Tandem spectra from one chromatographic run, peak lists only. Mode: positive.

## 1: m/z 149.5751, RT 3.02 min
86.9630   29
90.9049   19
105.0358   100
105.1287   21
119.0156   36
133.0378   37
133.9278   29
134.1782   27
139.9885   40
146.0435   38

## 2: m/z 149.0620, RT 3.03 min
83.0612   16
95.0446   7
105.0345   15
122.0157   7
127.9690   6
128.0134   5
132.0038   9
149.0608   100

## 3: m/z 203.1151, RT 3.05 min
118.0853   100
123.0522   52
123.0785   50
126.1019   40
139.1120   40
155.9789   31
156.1345   90
157.1389   31
159.0084   50
160.0683   35
161.0647   62
162.0943   48
175.0645   52
176.1048   48
178.9798   35
185.0792   50
197.0039   40

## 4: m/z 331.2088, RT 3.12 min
86.0944   2
105.0337   2
127.1354   4
137.0942   3
149.0597   53
163.0391   4
165.1165   3
166.9476   2
177.0170   2
183.0246   2
208.0373   2
253.1923   2
299.7891   3
301.7351   4
321.1837   2
329.0996   3
329.1866   9
331.2094   100

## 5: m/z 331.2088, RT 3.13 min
77.0554   3
113.0770   3
133.0500   2
136.0645   5
149.0176   3
149.0605   59
159.0824   2
163.0383   5
178.0615   3
271.0431   3
273.0302   3
286.9348   3
291.1106   2
307.7183   2
325.8210   4
329.1700   5
329.2019   7
331.2112   100

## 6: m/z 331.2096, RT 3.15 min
99.0846   2
105.0355   2
118.0851   2
139.0322   2
149.0599   47
150.0619   3
151.0896   2
163.0359   3
165.0563   2
180.1018   2
240.1560   2
247.1911   3
251.1799   2
270.1278   2
312.2365   2
327.1431   2
329.1908   12
331.2083   100

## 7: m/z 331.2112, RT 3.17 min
86.0983   4
116.9818   3
138.0928   5
149.0593   52
163.0377   6
164.0427   5
179.0162   6
199.1011   3
209.1011   6
244.8967   4
260.9613   4
261.0236   4
273.1670   4
278.1971   5
282.1771   4
294.0510   5
329.1973   4
331.2118   100

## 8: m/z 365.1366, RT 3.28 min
119.0830   7
120.0819   9
151.0502   6
181.1027   8
193.0462   7
229.1151   7
238.1064   14
240.1514   6
250.9599   7
285.0667   7
297.1574   9
301.0063   7
334.0821   7
342.0721   9
361.7674   10
363.1340   6
363.2859   14
365.1398   100

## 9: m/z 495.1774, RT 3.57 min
95.0479   9
113.0328   8
130.0660   100
134.9809   8
138.0618   8
150.1360   10
173.1220   10
177.0190   8
207.0658   9
209.0813   10
237.0073   8
299.1933   9
315.1776   10
351.1603   11
379.9794   8
403.1949   10
416.1597   9
433.0410   8

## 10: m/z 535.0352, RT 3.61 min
183.9502   20
188.0732   38
189.0803   6
201.9624   20
232.9991   6
272.9728   6
293.9594   17
300.9986   7
301.9832   10
302.9897   78
303.9872   17
304.9837   6
311.9669   8
319.9905   26
348.9744   40
349.9755   15
533.0389   13
535.0338   100

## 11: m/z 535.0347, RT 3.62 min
143.0721   6
144.0833   7
183.9503   7
188.0752   17
201.9594   13
232.9951   6
278.9844   9
301.9792   7
302.9879   69
303.9863   15
304.9970   6
319.9809   9
347.9619   6
348.9757   43
349.9765   11
350.9781   8
533.0421   21
535.0333   100

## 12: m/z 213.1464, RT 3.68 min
105.0302   5
116.0029   6
121.0646   6
151.0531   7
153.0656   4
162.0184   11
163.0336   9
172.9561   5
174.9859   7
178.0467   5
179.9632   9
195.0929   7
195.1155   6
200.8609   5
213.1452   100

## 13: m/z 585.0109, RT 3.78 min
133.0881   4
136.0775   3
147.0427   4
164.0722   8
166.0943   4
211.1194   7
225.1365   3
239.1562   5
256.1217   3
269.1234   4
283.1411   5
324.1861   4
343.1668   100
344.1679   16
438.2422   3
463.2076   3
464.2188   7
465.2272   7

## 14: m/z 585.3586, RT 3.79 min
89.0606   4
133.0836   5
144.0787   5
164.0709   5
177.1086   4
210.1163   5
211.1228   4
225.1398   3
283.1469   6
331.1584   3
343.1014   2
343.1661   100
344.1700   13
346.1897   3
462.1992   3
464.2188   8
465.2321   6
466.2449   3

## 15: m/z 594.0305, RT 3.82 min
89.0597   16
133.0871   21
164.0724   6
177.1103   16
180.1041   7
210.1122   6
221.1365   16
291.1763   6
305.1072   6
343.1653   100
344.1707   52
345.1709   10
466.2355   5
470.1826   6
590.3098   8
591.2554   10
591.3152   60
592.3182   16

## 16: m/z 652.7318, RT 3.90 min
89.0622   15
99.0823   5
133.0876   17
145.0478   5
166.0916   8
177.1142   18
199.1267   8
221.1373   6
235.1434   5
265.1632   6
337.1049   100
338.1099   44
339.1078   6
353.0981   6
445.0936   5
485.0920   5
491.3971   5
525.3043   5

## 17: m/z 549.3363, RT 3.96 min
87.0425   15
89.0601   100
102.0674   49
133.0851   94
144.0788   14
146.0953   15
155.1014   27
166.0900   27
168.1051   24
177.1138   66
188.1117   13
199.1221   15
210.1185   28
221.1379   15
232.1318   15
243.1483   18
265.1666   15
491.1736   18

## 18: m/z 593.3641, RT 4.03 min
80.0549   10
89.0600   33
102.0668   15
124.0785   15
133.0842   18
134.0903   17
146.0934   14
155.1008   16
166.0892   10
177.1131   29
188.1046   13
265.1639   12
343.1652   100
344.1696   46
437.2335   12
590.3173   34
591.2391   12
591.3174   42

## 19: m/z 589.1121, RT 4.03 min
80.0521   4
87.0441   4
89.0602   18
111.0730   4
124.0803   9
133.0862   15
146.0927   4
168.1072   5
177.1126   8
211.1213   5
221.1384   5
343.1662   100
344.1674   11
345.1712   4
430.1821   3
464.2206   9
466.2297   5
587.2865   8

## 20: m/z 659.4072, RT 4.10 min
89.0601   100
102.0688   19
117.0911   20
124.0797   21
131.0678   13
133.0841   83
144.0769   13
155.1020   30
159.1018   15
174.0742   13
177.1137   40
190.1114   19
221.1358   44
243.1522   16
265.1722   13
353.2198   21
372.9995   12
415.2548   14

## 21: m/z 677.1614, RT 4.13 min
87.0458   12
89.0592   89
102.0678   44
124.0784   32
133.0869   98
134.0935   15
146.0940   27
155.0990   43
166.0946   12
168.1066   13
177.1134   100
221.1422   52
243.1505   29
251.1613   14
265.1633   20
337.1063   14
365.1387   15
663.6276   13

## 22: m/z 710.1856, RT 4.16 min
80.0555   21
87.0423   21
89.0594   93
102.0668   52
117.0902   20
124.0819   50
133.0862   96
144.0774   18
146.0911   23
155.1006   21
166.0914   23
168.1096   19
177.1129   100
199.1231   29
221.1399   59
243.1521   24
254.1509   13
265.1663   14

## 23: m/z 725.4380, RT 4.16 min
80.0529   12
89.0596   88
102.0675   19
115.0785   11
124.0803   21
133.0859   100
134.0868   12
144.0791   15
155.0937   14
166.0933   28
177.1129   48
188.1024   28
199.1279   15
208.0964   13
210.1181   25
221.1384   43
243.1475   23
265.1658   13

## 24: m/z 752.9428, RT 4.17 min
80.0554   28
89.0597   97
102.0695   15
124.0816   35
133.0856   100
134.0900   13
155.1014   13
167.0952   13
177.1122   91
188.1038   35
199.1255   26
210.1212   15
221.1403   49
265.1555   16
292.8396   16
353.2137   19
750.4445   17
752.9431   34

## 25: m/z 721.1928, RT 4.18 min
87.0456   12
89.0607   89
102.0659   26
124.0824   14
133.0870   100
144.0784   16
146.0910   13
155.1009   25
159.1025   24
162.0981   13
175.0966   21
177.1130   54
199.0938   13
199.1281   30
208.0948   15
221.1395   62
254.1416   20
463.2936   20

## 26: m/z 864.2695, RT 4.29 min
80.0536   12
89.0596   100
102.0656   26
124.0807   33
133.0568   9
133.0850   80
146.0927   30
155.0965   17
161.1174   9
177.1103   94
199.1307   16
221.1374   41
265.1571   9
287.1755   9
406.2392   10
441.2647   10
862.0005   9
862.2525   16

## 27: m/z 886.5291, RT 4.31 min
80.0546   14
87.0422   19
89.0577   100
102.0678   41
117.0891   25
124.0807   43
133.0861   98
134.0867   14
159.1046   15
177.1113   77
190.1232   19
199.1270   32
243.1520   24
329.8679   14
787.8159   14
878.5757   15
884.0181   14
884.7563   16

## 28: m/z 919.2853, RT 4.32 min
80.0530   17
87.0405   28
89.0591   66
131.0665   15
133.0827   100
155.0973   11
168.1056   12
177.1073   77
199.1213   25
221.1320   39
243.1493   13
265.1622   22
309.1845   12
375.2156   11
916.5321   13
916.7645   12
917.2766   11
917.7656   13

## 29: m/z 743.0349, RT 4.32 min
80.0533   9
87.0429   16
89.0579   95
102.0661   19
117.0883   13
124.0782   19
131.0675   10
133.0829   100
144.0744   11
146.0921   25
155.0950   16
168.1029   13
177.1089   75
188.1014   11
190.1179   11
199.1231   16
221.1354   37
265.1582   12

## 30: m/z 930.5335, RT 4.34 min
87.0437   14
89.0560   36
102.0649   16
117.0872   12
124.0786   16
133.0820   100
177.1128   42
210.1088   14
243.1492   21
245.1272   13
252.1582   13
265.1569   31
309.1800   16
363.2122   13
508.2695   12
549.5833   13
926.5029   14
929.0191   30

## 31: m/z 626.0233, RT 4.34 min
80.0525   24
87.0417   23
89.0574   89
102.0651   32
117.0878   10
124.0776   40
131.0663   9
133.0822   100
146.0898   38
155.0952   20
166.0874   11
168.1022   17
177.1071   65
199.1194   22
221.1324   28
243.1458   10
265.1571   11
623.0144   18

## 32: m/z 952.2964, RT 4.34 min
87.0420   40
89.0573   87
102.0640   27
117.0868   34
124.0760   22
133.0824   100
155.0947   18
175.0904   26
177.1084   68
188.0975   22
221.1344   32
243.1432   33
309.1813   20
353.2080   18
573.3370   17
949.8093   32
950.2685   23
950.7701   21

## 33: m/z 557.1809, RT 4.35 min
80.0521   23
87.0415   19
89.0570   93
102.0641   44
124.0771   47
131.0664   9
133.0820   100
144.0732   14
146.0896   40
155.0959   25
166.0855   12
168.1027   19
177.1071   64
188.0991   10
190.1151   10
199.1192   11
210.1112   9
221.1319   21

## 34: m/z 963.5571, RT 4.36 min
87.0390   16
89.0562   32
102.0639   17
124.0797   42
133.0819   100
166.0902   14
175.0933   17
177.1052   38
190.1142   23
221.1322   18
287.1708   14
307.1621   15
357.2632   29
397.2581   61
398.2666   18
490.2780   16
851.4535   14
960.3166   17

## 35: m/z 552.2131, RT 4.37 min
80.0524   22
87.0426   18
89.0573   71
102.0660   30
124.0784   46
133.0829   100
146.0907   22
155.0957   23
166.0857   9
168.1042   16
177.1088   49
199.1196   17
221.1338   32
265.1594   9
413.2249   11
493.1822   13
511.1932   11
529.2036   23

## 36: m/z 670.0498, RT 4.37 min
80.0534   14
87.0421   25
89.0576   80
102.0654   22
117.0876   13
124.0779   31
133.0826   100
146.0903   29
155.0958   17
166.0859   14
168.1024   21
177.1075   75
188.1005   18
199.1209   20
210.1106   13
221.1335   35
243.1451   13
265.1579   12

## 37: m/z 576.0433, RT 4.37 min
80.0529   26
87.0416   23
89.0579   100
102.0653   41
124.0782   61
133.0829   93
144.0740   15
146.0909   41
155.0964   24
166.0857   10
168.1021   17
177.1080   68
188.0984   14
190.1152   13
199.1216   18
210.1115   10
221.1335   26
265.1576   10

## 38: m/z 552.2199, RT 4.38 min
87.0405   27
89.0580   100
102.0661   31
124.0766   45
133.0837   71
146.0891   34
155.0970   23
166.0830   16
168.1046   34
177.1093   49
221.1352   17
395.2206   24
413.2232   31
431.2357   32
493.1834   30
511.1923   40
529.2001   62
530.2089   18

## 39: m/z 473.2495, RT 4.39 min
89.0562   7
102.0656   10
119.0786   7
133.0870   7
135.1147   13
149.0569   11
149.1303   14
195.1312   8
225.1154   8
275.1932   7
339.0166   7
357.1804   8
357.2223   8
357.2722   100
358.1326   7
358.2779   51
375.2782   17
444.0041   7

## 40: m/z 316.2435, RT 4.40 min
77.0390   5
85.0274   41
95.0788   6
105.0306   7
110.0958   5
140.9934   5
149.0155   9
149.0560   100
150.0609   18
151.0415   5
158.1126   5
179.1447   7
231.7484   5
232.9150   5
257.1734   6
279.9329   5
283.0917   5
316.2426   75

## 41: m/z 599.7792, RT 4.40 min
80.0530   27
87.0424   16
89.0578   91
102.0658   40
117.0879   9
124.0781   46
133.0837   100
134.0863   9
144.0739   11
146.0914   47
155.0960   22
166.0853   16
168.1036   14
177.1091   62
188.1006   10
199.1225   13
221.1347   26
232.1273   9

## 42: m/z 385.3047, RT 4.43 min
93.0676   7
121.1005   8
135.1159   10
145.1008   9
149.1343   6
157.0986   9
171.1135   6
173.1277   6
199.1436   6
213.1623   6
227.1695   6
241.1958   7
323.2318   6
323.2671   11
349.2768   10
350.2892   7
367.2861   10
385.3040   100

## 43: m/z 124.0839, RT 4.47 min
123.0505   4
123.0866   15
124.0850   100

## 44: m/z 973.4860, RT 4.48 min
141.0145   65
159.0271   78
175.1465   18
177.0354   34
215.1649   16
219.0532   16
229.1943   18
329.2818   15
353.0685   100
423.3170   17
423.3601   99
424.3649   27
441.3653   78
442.3700   21
617.3843   19
811.4294   48
812.4667   18
973.4820   73

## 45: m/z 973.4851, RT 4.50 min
141.0163   100
145.0465   22
159.0266   60
163.0559   34
177.0361   31
215.1781   32
219.1751   18
317.0498   19
339.0837   16
353.0688   61
405.3436   19
423.3570   86
441.3662   63
442.3664   17
617.4029   22
811.4551   40
812.4446   22
973.4885   41

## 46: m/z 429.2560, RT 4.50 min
107.0861   10
119.0833   10
163.0266   7
175.1534   7
212.1492   7
218.1621   7
227.1378   10
239.1016   8
239.1768   10
355.2619   43
356.2595   28
373.2648   12
374.2678   20
383.0675   9
387.1954   10
409.0600   9
427.2971   8
429.2530   100

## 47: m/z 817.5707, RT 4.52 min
159.1142   2
199.1475   3
213.1607   5
227.1785   2
245.1522   3
247.1649   2
254.1993   2
337.2476   5
355.2588   100
356.2629   26
357.2645   3
373.2688   58
374.2724   17
375.2772   2
391.2791   5
799.5615   7
800.5628   3
817.5721   19

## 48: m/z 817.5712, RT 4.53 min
213.1609   4
227.1764   2
245.1509   4
337.2496   4
355.2587   100
356.2616   27
357.2641   4
373.2689   60
374.2716   16
375.2751   2
391.2788   4
799.5610   6
800.5645   3
817.5705   23

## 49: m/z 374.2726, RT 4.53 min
119.0846   3
145.1000   6
157.0992   3
159.1152   7
171.1153   3
185.1300   5
199.1452   6
213.1611   6
227.1770   6
239.1768   11
245.1503   7
254.1999   6
273.1807   4
337.2474   6
355.2587   100
356.2614   30
357.2635   4
374.2730   10

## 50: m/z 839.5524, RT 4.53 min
355.2589   13
356.2616   9
357.2662   3
373.2673   6
374.2722   5
426.3166   3
427.3175   5
431.2714   100
432.2759   29
433.2787   4
449.2810   8
450.2862   3
465.2444   3
632.4029   3
632.9068   3
818.5766   3
819.5681   2
839.5538   24

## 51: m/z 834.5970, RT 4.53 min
337.2485   4
355.2585   100
356.2627   27
357.2622   4
373.2692   56
374.2731   11
391.2787   5
426.3154   52
427.3186   14
431.2717   91
432.2743   15
449.2845   7
465.2473   4
632.4022   7
632.9067   5
817.5721   32
818.5742   17
819.5811   4

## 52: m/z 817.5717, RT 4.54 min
159.1144   2
199.1470   3
213.1614   5
245.1485   2
247.1661   3
259.1638   2
337.2499   4
355.2587   100
356.2618   25
357.2678   4
373.2693   68
374.2728   19
375.2744   3
391.2797   6
781.5546   2
799.5623   7
800.5665   5
817.5750   25

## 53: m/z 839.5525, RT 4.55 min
355.2573   10
356.2630   11
373.2783   5
374.2732   4
426.3135   3
427.3220   7
431.2711   100
432.2755   28
433.2820   3
449.2843   7
450.2852   3
465.2382   2
632.4073   3
632.9028   2
818.5814   4
819.5765   3
837.2367   3
839.5528   27

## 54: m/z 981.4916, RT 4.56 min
126.0550   3
237.9733   3
347.0924   9
360.1308   3
405.3431   4
431.2806   4
461.1289   7
481.3527   3
499.6901   3
523.1149   30
524.1241   6
525.1237   4
552.6227   3
888.5473   3
907.5316   3
978.4734   5
979.4590   5
981.4905   100

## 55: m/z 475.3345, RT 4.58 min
102.0666   7
131.0213   7
132.0896   6
168.0705   6
173.0966   6
191.0927   7
279.1467   7
295.1367   6
313.9570   7
337.0015   7
341.4212   7
355.2524   6
357.2795   9
424.2031   9
427.0836   7
440.8239   6
445.3154   7
475.3322   100

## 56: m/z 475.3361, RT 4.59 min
129.1059   8
185.0214   9
219.1759   9
221.0293   10
253.8796   7
289.1327   7
355.1920   9
357.2642   7
363.0972   11
375.2840   7
399.0819   7
434.0952   10
439.2116   8
439.7108   8
445.1264   7
453.4919   7
466.1715   8
475.3326   100

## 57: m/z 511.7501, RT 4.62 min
203.1817   5
229.1937   3
279.0349   11
280.0579   4
293.0113   4
335.0302   4
425.0979   7
481.0503   4
481.0911   9
482.0872   6
491.2337   7
491.7365   4
500.1592   3
500.2400   100
500.7421   45
501.2454   20
501.7415   4
511.7491   6

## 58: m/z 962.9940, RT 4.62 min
85.0265   7
147.0648   13
185.0408   7
300.0850   7
331.0963   35
349.1125   7
361.0728   10
415.1218   27
423.3588   8
427.1135   18
445.1271   40
446.1208   9
489.1190   16
507.1267   100
508.1293   17
525.1342   12
889.4643   7
962.9980   26

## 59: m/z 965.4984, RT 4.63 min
273.0578   4
299.0706   4
331.0981   12
332.0933   3
379.0832   3
391.1175   2
415.1210   4
416.1184   3
427.1125   3
445.1255   13
446.1292   3
507.1336   18
508.1312   7
525.1417   3
962.4894   7
962.9774   3
963.4777   4
965.4964   100

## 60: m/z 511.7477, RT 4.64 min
121.1001   7
161.1271   8
162.1152   5
203.0238   9
203.1698   6
214.1671   7
279.0369   6
293.0147   10
335.0226   13
339.2719   6
425.0927   7
481.0865   31
500.2442   100
500.7470   64
501.2435   22
501.7439   11
502.2333   8
511.7493   14

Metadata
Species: Homo sapiens
Acquired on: impact
Method: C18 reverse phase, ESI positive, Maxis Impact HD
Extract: ethanol-water (9:1)
Time: day 12
Material: feces
Clinical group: healthy
Data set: Malawi Legume Study
Accession: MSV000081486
